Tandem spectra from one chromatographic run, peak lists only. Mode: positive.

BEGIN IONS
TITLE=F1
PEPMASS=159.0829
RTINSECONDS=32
77.003 20
81.071 4
95.015 22
112.109 4
113.093 5
117.933 5
125.013 5
128.951 7
131.050 16
135.038 4
141.094 5
149.064 17
159.082 100
END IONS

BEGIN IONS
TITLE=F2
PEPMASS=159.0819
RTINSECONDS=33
77.006 10
81.070 3
94.073 4
95.015 8
105.037 6
113.962 3
115.055 2
124.085 3
128.046 3
130.120 5
131.055 16
132.053 4
139.103 4
142.003 4
149.064 13
153.959 4
159.083 100
END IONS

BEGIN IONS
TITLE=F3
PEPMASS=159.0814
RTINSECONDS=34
77.005 17
85.064 5
95.015 26
105.035 7
106.991 7
116.976 6
118.040 4
131.053 17
133.979 7
141.130 8
147.051 7
159.083 100
END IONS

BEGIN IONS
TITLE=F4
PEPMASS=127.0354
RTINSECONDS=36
80.046 56
81.043 79
84.959 62
85.024 72
99.003 41
109.025 100
111.082 72
END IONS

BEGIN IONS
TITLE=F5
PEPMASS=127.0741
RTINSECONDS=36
75.027 81
80.989 43
84.077 71
102.968 81
109.030 81
116.968 100
END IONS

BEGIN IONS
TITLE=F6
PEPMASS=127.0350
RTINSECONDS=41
80.944 5
84.959 12
99.003 7
102.975 9
109.054 5
109.096 6
111.083 6
116.973 11
127.038 100
END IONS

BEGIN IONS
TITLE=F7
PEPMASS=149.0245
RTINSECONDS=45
84.958 100
102.969 16
104.946 4
113.058 7
119.958 7
126.033 8
129.947 6
130.081 7
130.969 8
131.070 6
134.943 7
149.022 31
END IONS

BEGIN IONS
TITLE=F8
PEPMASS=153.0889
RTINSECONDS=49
78.996 38
88.952 50
93.073 53
97.008 93
100.942 27
111.079 100
116.965 35
134.989 47
141.003 40
142.964 42
148.047 70
153.092 75
END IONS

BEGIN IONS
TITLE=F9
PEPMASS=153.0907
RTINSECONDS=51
93.069 25
95.044 26
95.083 19
96.054 12
106.995 18
107.935 16
111.044 19
125.004 20
134.974 16
135.042 20
135.082 13
135.945 41
142.980 24
148.060 25
153.089 100
END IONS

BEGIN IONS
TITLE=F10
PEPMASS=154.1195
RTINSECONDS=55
88.956 5
93.069 15
95.085 13
99.006 9
108.082 8
116.960 5
117.932 12
119.077 8
125.003 12
127.108 9
134.988 6
135.945 15
137.099 8
145.006 5
154.123 100
END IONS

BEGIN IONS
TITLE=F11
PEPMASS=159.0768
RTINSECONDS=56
76.908 17
77.006 34
81.069 12
83.090 16
95.016 100
97.045 22
113.023 13
114.040 9
117.037 24
121.006 8
128.947 10
131.051 12
135.046 10
141.069 19
141.922 8
146.957 15
149.066 36
153.053 17
END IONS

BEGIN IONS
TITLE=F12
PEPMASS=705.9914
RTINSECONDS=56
88.115 10
214.995 8
224.976 8
274.934 8
311.943 7
320.961 8
356.950 6
383.039 8
406.775 6
413.137 8
418.823 7
422.376 10
454.945 9
489.154 9
542.013 7
551.955 9
570.483 6
609.533 8
622.033 14
641.368 6
644.017 100
645.007 31
END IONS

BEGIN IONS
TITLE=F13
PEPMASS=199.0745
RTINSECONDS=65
112.050 10
133.961 5
136.932 5
137.095 7
142.084 10
144.054 7
154.933 5
156.972 6
158.054 8
159.054 6
163.101 8
181.899 8
182.156 7
189.013 5
191.088 6
199.074 100
END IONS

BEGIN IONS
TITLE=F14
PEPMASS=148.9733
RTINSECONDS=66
84.960 100
85.066 7
85.084 8
93.947 7
115.075 6
120.984 12
130.963 27
131.950 11
135.045 11
138.988 6
END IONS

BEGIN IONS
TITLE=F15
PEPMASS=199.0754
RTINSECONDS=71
86.094 6
111.013 7
123.067 9
153.953 7
161.095 8
166.047 7
170.910 7
172.935 13
180.944 6
181.087 8
183.098 9
199.074 100
END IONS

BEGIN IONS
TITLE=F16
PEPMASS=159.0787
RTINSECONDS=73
77.005 22
95.016 30
95.086 5
100.110 4
113.095 3
113.965 11
117.037 11
125.001 4
128.948 4
131.015 4
131.053 6
141.073 11
142.064 4
149.060 3
159.083 100
END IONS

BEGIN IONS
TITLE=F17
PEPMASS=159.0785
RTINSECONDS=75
76.991 17
77.005 62
78.006 22
95.015 100
97.045 18
97.966 12
106.988 13
116.963 16
117.037 15
118.945 22
123.081 15
124.998 13
128.949 12
131.054 67
133.105 21
133.942 15
141.091 36
142.092 14
149.049 13
150.050 18
END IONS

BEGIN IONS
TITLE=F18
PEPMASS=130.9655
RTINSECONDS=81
84.958 100
86.095 8
95.083 6
102.972 17
120.976 5
121.036 7
END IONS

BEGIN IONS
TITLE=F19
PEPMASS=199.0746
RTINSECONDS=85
95.048 10
123.022 9
145.102 9
154.097 8
156.997 5
163.113 7
165.192 5
166.956 8
176.960 11
181.079 7
199.078 100
END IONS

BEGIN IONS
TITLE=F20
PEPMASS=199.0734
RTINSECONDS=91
81.068 7
88.954 8
96.987 5
115.038 11
118.074 8
122.991 7
124.000 8
125.865 9
138.006 8
145.096 7
152.958 6
157.969 9
159.089 12
163.114 9
168.034 9
172.028 9
172.951 6
180.899 8
181.124 14
183.924 9
185.066 12
199.076 100
END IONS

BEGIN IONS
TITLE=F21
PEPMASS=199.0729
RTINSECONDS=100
84.959 6
99.042 7
116.006 11
138.103 7
142.949 7
150.096 8
152.959 14
155.023 6
163.032 8
163.077 7
181.101 8
181.122 11
182.150 7
182.980 11
183.100 5
199.076 100
END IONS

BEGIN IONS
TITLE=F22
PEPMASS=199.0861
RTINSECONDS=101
77.006 64
84.078 61
84.957 100
85.957 86
126.029 56
135.100 58
145.099 67
153.091 58
170.970 97
172.965 61
178.110 83
181.116 78
181.168 78
END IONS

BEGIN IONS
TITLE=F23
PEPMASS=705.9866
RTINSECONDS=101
271.927 8
322.874 5
360.940 6
396.913 8
397.021 6
423.786 8
433.005 6
445.101 8
470.980 7
507.018 5
510.904 7
528.133 7
545.800 5
573.927 5
582.020 8
601.884 7
602.025 10
606.521 11
644.007 100
645.005 24
685.974 6
705.986 63
END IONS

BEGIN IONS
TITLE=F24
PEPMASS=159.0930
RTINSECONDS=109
77.005 61
83.047 8
95.016 100
96.018 15
97.041 16
100.084 13
105.067 12
113.042 11
113.098 12
117.036 25
117.936 10
123.118 12
124.085 13
131.053 55
141.073 40
141.123 11
149.063 16
END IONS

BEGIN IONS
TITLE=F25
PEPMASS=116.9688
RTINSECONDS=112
80.943 22
97.006 40
116.966 100
END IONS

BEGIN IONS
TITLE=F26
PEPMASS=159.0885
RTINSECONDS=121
77.005 100
95.015 40
113.030 28
117.041 52
118.064 26
126.042 28
127.096 15
131.052 21
132.958 25
140.083 22
141.072 16
149.065 35
153.960 28
END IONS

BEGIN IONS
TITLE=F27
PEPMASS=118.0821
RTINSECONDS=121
74.951 5
80.942 7
100.109 6
108.953 6
118.084 100
END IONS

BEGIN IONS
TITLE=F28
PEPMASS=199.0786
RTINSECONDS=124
84.959 9
85.068 10
99.046 7
126.025 8
135.036 11
140.040 7
149.012 6
153.919 5
154.129 12
156.074 11
159.082 15
163.147 7
167.038 6
169.062 11
170.039 8
171.084 6
180.949 9
180.999 6
181.073 11
181.124 14
191.080 9
199.076 100
END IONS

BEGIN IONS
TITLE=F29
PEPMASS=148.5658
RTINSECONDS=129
82.934 5
84.960 100
102.969 12
113.020 6
120.981 8
138.983 6
145.004 9
END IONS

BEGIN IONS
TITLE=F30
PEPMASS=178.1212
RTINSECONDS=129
81.070 6
84.959 11
91.053 10
102.970 5
119.048 9
121.053 6
122.951 9
145.079 10
148.974 16
159.011 6
159.136 12
161.115 11
167.033 9
178.120 100
END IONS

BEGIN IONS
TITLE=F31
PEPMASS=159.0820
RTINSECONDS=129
77.005 36
77.060 8
95.016 38
96.017 14
96.083 7
99.079 13
106.994 6
111.964 10
115.006 11
128.953 15
132.104 19
135.949 7
141.078 9
146.967 8
153.943 5
159.083 100
END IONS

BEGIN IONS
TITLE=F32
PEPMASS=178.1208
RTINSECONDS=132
81.068 9
91.059 6
107.064 5
109.066 5
119.047 22
124.992 6
131.087 8
149.012 16
150.013 12
151.053 7
154.939 6
155.979 7
169.067 5
178.122 100
END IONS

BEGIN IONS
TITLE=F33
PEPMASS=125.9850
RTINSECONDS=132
83.052 7
84.961 100
102.970 14
103.972 6
END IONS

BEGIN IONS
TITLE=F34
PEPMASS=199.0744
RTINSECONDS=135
99.043 7
123.077 14
129.061 6
135.933 9
137.097 6
168.063 10
177.973 7
181.092 11
181.125 24
183.070 8
183.109 9
199.075 100
END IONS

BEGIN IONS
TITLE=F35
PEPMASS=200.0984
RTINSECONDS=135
95.088 77
99.041 48
109.066 58
110.006 54
123.082 69
128.953 52
132.956 75
141.090 85
141.128 60
146.961 100
147.115 58
151.976 48
152.081 56
156.114 48
157.066 56
157.985 54
158.959 81
168.062 50
168.102 65
176.068 54
181.123 56
188.084 75
END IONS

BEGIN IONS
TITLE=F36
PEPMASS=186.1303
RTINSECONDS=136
75.025 8
79.020 6
85.066 6
93.040 6
97.064 8
107.943 6
121.071 6
128.944 9
135.947 6
145.105 20
145.931 5
146.103 6
163.114 100
163.939 9
164.116 6
165.119 5
167.112 14
179.955 9
181.125 15
181.949 22
182.134 13
186.131 10
END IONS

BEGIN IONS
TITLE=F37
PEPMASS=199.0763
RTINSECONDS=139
93.031 6
95.050 7
97.066 7
100.047 7
111.080 6
113.963 6
123.048 9
128.947 11
146.964 7
153.952 12
158.002 7
158.035 7
159.045 6
163.112 8
176.010 6
176.977 13
181.084 6
181.122 11
183.100 6
192.984 6
196.101 7
199.074 100
END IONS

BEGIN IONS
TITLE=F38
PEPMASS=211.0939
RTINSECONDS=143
85.100 9
91.054 8
95.013 16
95.052 10
113.062 11
114.026 10
115.056 9
125.984 9
131.072 8
135.082 9
140.106 11
143.999 9
148.073 9
151.073 11
155.074 11
166.050 12
167.106 16
177.087 8
198.080 11
200.099 9
200.928 12
211.092 100
END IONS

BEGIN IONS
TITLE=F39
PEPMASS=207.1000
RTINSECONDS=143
83.050 9
85.101 6
93.067 8
109.100 8
113.058 5
126.090 6
134.100 7
147.076 6
149.061 6
151.069 8
153.099 12
157.019 8
159.084 9
161.093 5
163.075 6
171.076 6
171.106 6
173.023 9
173.075 6
179.036 8
189.108 6
207.100 100
END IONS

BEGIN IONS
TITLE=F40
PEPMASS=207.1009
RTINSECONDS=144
77.000 5
97.102 7
114.061 8
115.053 7
129.069 7
133.051 8
134.974 7
136.088 6
137.056 7
137.099 9
139.049 7
141.094 7
156.018 7
160.094 6
167.096 7
170.987 6
171.103 5
179.025 7
181.101 6
189.115 5
201.041 6
207.101 100
END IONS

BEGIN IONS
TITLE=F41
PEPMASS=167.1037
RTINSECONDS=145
81.032 9
81.068 9
84.964 11
89.063 10
95.049 15
99.051 12
107.085 8
109.065 10
109.098 8
109.949 9
116.933 7
125.989 15
126.946 9
126.982 10
143.994 8
145.056 10
147.097 10
149.048 5
151.098 7
165.060 11
167.106 100
END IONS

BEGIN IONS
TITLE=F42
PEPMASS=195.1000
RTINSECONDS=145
115.005 8
116.967 8
128.051 9
131.052 9
131.087 9
135.042 28
135.118 10
137.060 16
143.054 8
143.119 8
151.069 8
151.098 9
156.046 8
159.084 100
160.083 28
170.967 9
171.028 9
177.087 14
179.106 10
183.102 9
189.040 13
195.099 85
END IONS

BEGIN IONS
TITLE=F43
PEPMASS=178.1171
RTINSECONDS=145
83.086 15
97.062 8
119.049 100
120.050 8
126.028 11
136.927 7
153.048 10
159.083 16
160.081 11
163.042 8
169.067 11
END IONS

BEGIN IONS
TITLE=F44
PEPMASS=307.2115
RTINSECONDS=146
77.005 9
87.080 8
97.104 7
121.012 26
121.992 8
126.107 8
137.009 19
138.015 13
153.005 39
154.006 7
155.001 9
155.017 15
171.015 30
172.018 7
178.064 9
186.989 7
202.905 10
223.117 26
272.165 8
291.121 8
305.155 22
307.212 100
END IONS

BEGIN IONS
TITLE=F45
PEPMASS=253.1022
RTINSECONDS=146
123.075 7
137.060 5
153.054 7
153.127 6
162.076 5
179.072 10
182.090 7
183.064 7
187.982 8
193.094 7
193.118 5
199.106 7
200.100 10
201.100 8
203.062 8
219.104 11
235.057 5
235.096 6
235.138 8
237.051 7
237.140 14
253.104 100
END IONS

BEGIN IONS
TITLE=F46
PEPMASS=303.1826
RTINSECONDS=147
109.103 32
118.996 30
124.119 29
153.003 38
154.994 29
155.017 28
159.083 29
166.946 46
167.007 44
171.014 99
172.019 33
178.073 29
183.965 38
185.963 55
190.942 29
201.083 29
212.953 100
217.079 44
284.154 62
285.059 34
287.112 61
301.113 29
END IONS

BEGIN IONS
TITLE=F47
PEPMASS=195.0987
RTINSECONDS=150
81.072 9
89.062 18
97.102 9
107.048 8
109.066 11
118.030 12
127.076 8
131.050 10
133.085 16
135.043 26
136.044 8
159.083 55
160.085 18
170.971 10
176.992 11
177.114 17
179.101 15
183.081 9
186.099 8
187.028 8
189.955 13
195.102 100
END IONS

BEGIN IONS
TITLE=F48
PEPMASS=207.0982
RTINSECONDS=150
77.006 6
81.034 6
95.018 7
101.062 7
109.040 6
111.075 6
113.052 5
114.951 9
119.072 5
122.996 6
147.082 9
153.066 6
161.016 5
163.111 7
166.102 8
169.997 6
171.039 6
173.117 8
188.146 8
190.114 6
195.079 6
207.099 100
END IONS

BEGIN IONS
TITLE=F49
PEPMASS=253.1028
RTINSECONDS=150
83.085 13
95.045 7
105.070 8
116.965 7
141.016 7
149.029 9
154.138 8
155.069 11
157.027 7
181.014 9
182.069 7
187.062 8
189.041 8
195.015 7
207.093 8
209.102 9
209.120 8
219.126 7
221.069 13
235.096 13
245.965 12
253.105 100
END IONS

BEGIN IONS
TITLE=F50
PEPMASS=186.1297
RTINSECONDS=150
75.027 8
77.006 9
93.035 13
101.025 10
109.064 13
111.042 9
125.094 11
127.095 20
127.112 14
131.088 9
135.044 11
136.952 10
145.105 22
149.093 18
163.115 100
163.941 9
167.109 18
168.113 10
173.065 9
176.977 9
181.127 40
186.129 26
END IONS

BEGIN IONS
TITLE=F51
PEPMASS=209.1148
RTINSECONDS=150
107.045 4
113.055 5
116.987 5
129.105 5
133.097 8
139.077 5
147.036 5
149.065 5
150.974 7
153.048 5
171.069 5
173.099 11
175.081 5
175.096 5
179.075 5
183.097 5
184.972 6
192.083 7
193.084 6
199.092 5
202.071 6
209.116 100
END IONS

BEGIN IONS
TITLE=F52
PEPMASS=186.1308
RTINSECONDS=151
75.026 5
77.005 5
93.035 7
95.047 4
107.084 4
121.101 5
123.117 3
125.097 4
127.091 13
145.104 26
146.106 5
149.094 10
151.108 4
159.082 3
163.113 100
163.940 4
164.119 9
167.107 27
169.086 4
181.128 38
182.127 3
186.132 24
END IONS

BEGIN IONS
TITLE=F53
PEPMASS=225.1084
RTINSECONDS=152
96.019 7
97.066 12
99.043 13
111.080 8
133.062 14
135.078 7
141.057 8
141.085 11
149.056 8
163.146 7
175.024 9
175.094 15
184.968 7
187.101 14
198.979 9
204.066 9
205.087 14
207.100 13
209.113 8
215.061 13
217.068 9
225.107 100
END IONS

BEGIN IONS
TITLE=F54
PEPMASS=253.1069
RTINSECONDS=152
83.047 52
95.013 46
105.039 71
113.015 38
121.062 45
127.075 63
131.071 49
134.057 57
135.045 54
137.104 43
151.030 48
153.054 89
181.111 38
190.047 57
191.105 55
197.071 54
200.094 52
201.087 100
217.092 49
235.092 98
235.127 60
242.101 49
END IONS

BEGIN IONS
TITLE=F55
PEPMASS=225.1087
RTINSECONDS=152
77.006 5
91.048 4
109.095 5
111.082 5
117.044 5
127.075 7
138.039 4
139.110 4
157.015 4
158.982 4
159.081 5
178.166 4
187.980 4
189.089 4
197.064 4
201.096 8
203.086 4
207.102 14
207.133 7
209.119 7
213.087 4
225.110 100
END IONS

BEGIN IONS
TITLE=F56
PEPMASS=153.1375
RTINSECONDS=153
95.018 5
95.052 4
107.086 3
111.078 9
120.036 8
124.113 4
124.999 6
126.100 5
129.063 5
134.051 3
135.080 7
137.058 4
143.000 4
148.057 6
153.138 100
END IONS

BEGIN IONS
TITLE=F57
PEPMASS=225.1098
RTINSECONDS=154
91.052 5
122.995 5
125.093 5
127.036 7
127.078 11
137.056 8
142.011 6
147.023 5
149.052 5
167.090 5
172.115 6
173.070 5
175.002 5
181.118 6
183.073 5
189.092 7
191.108 7
207.094 12
207.133 6
208.148 7
209.114 8
225.111 100
END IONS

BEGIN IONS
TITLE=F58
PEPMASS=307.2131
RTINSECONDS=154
95.089 9
118.998 12
121.011 10
137.010 38
141.107 11
153.004 50
155.018 18
171.016 47
172.013 9
173.011 12
219.004 9
223.122 40
235.052 8
239.113 31
261.123 8
265.099 12
273.120 11
282.072 9
291.122 19
298.104 9
305.158 100
307.210 85
END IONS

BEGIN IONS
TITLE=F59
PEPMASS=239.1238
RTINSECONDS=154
83.051 8
89.055 13
117.076 7
119.082 7
125.094 10
131.086 7
134.091 9
136.022 7
137.097 13
143.058 10
169.058 11
173.088 8
179.105 10
183.024 8
186.094 7
195.125 7
203.104 10
204.117 8
211.003 7
221.112 15
222.117 12
239.125 100
END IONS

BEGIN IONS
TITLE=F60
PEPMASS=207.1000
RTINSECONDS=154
83.047 5
85.068 9
95.043 5
95.088 4
111.081 4
120.995 6
131.052 6
136.985 4
145.057 5
147.080 5
149.092 6
169.195 6
171.081 4
185.029 4
186.080 6
189.090 5
189.127 4
195.082 6
199.076 6
200.059 6
204.233 6
207.098 100
END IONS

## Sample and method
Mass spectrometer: maXis
Study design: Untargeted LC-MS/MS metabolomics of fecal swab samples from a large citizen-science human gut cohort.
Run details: run type: blank
Study: AmericanGut3K dataset
MassIVE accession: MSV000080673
